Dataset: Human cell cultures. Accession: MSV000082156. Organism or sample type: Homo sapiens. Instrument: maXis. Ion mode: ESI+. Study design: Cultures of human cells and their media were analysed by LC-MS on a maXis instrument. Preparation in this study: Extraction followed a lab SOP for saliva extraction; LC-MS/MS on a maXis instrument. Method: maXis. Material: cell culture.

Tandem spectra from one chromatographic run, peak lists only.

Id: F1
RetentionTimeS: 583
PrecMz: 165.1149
masses: [123.074,124.092,107.062,125.074,148.079,120.080,132.953]
heights: [100,99,80,78,77,65,43]

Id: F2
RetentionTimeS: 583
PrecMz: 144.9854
masses: [121.966,144.982,103.957,131.966]
heights: [100,60,18,12]

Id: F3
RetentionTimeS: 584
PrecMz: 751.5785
masses: [751.568,383.218,380.188,207.893,608.470,397.161,749.054,142.125,731.673,386.228,435.747,433.215,333.992,748.774,749.575,384.222,645.428,713.272]
heights: [100,70,17,16,16,16,14,14,14,13,13,12,12,11,11,11,11,11]

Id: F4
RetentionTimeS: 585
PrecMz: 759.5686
masses: [757.529,101.072,389.203,297.113,574.437,391.202,390.185,188.151,757.453,200.872,217.046,390.336,756.510,411.284,479.266,350.239,598.898,440.321]
heights: [100,71,61,53,46,43,43,40,39,38,38,38,37,36,36,35,35,34]

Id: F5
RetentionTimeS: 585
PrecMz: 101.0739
masses: [101.071,83.062]
heights: [100,46]

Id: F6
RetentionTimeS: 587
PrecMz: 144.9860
masses: [121.968,131.965,103.956,121.999]
heights: [100,18,10,7]

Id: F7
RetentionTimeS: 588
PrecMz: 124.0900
masses: [124.088,83.074]
heights: [100,1]

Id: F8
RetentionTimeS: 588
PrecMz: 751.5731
masses: [383.220,384.233,90.979,369.354,184.885,265.100,748.551,244.211,615.509,239.107,693.084,544.990,172.096,383.186,743.671,153.055,216.000,219.202]
heights: [100,92,60,55,54,54,54,53,53,52,52,52,50,48,47,43,43,41]

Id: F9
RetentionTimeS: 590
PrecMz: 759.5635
masses: [757.536,303.122,391.232,195.973,530.941,703.497,755.585,108.054,358.204,641.282,334.213,376.233,389.182,756.986,587.567,594.815,742.645,695.585]
heights: [100,75,69,64,60,54,49,46,46,44,43,43,43,42,41,41,40,39]

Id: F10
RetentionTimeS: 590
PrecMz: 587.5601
masses: [152.960,416.795,517.150,251.864,258.819,282.291,543.384,487.384,124.931,153.999,254.041,550.213,566.543,585.533,217.000,253.068,397.864,101.878]
heights: [100,99,98,93,76,71,71,69,65,64,64,61,59,58,55,55,50,25]

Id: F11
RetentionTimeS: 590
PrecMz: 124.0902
masses: [124.088,105.958,107.056]
heights: [100,3,1]

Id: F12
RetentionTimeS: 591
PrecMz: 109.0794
masses: [109.077,108.082,109.159]
heights: [100,30,7]

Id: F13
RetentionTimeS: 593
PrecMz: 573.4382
masses: [205.084,527.920,349.265,257.226,216.007,404.119,236.025,333.172,273.962,204.173,307.104,335.210,424.861,295.112,571.471,227.120,190.818,245.074]
heights: [100,19,16,14,13,13,13,11,10,10,10,10,10,10,8,7,6,5]

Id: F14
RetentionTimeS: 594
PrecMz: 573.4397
masses: [205.084,173.998,206.084,179.072,237.983,180.877,178.905,340.976,264.961,519.364,295.894,263.921,364.976,405.028,553.376,164.928,446.949]
heights: [100,14,14,13,13,12,11,11,11,11,11,10,10,9,9,8,8]

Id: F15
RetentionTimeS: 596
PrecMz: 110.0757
masses: [110.073,109.077]
heights: [100,22]

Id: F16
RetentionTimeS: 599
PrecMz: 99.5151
masses: [97.009,79.000,88.003]
heights: [100,46,33]

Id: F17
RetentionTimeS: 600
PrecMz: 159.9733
masses: [141.973,115.960,117.959,100.931,113.972,132.960,142.963,99.938,130.960,128.952]
heights: [100,80,80,70,70,68,64,56,47,20]
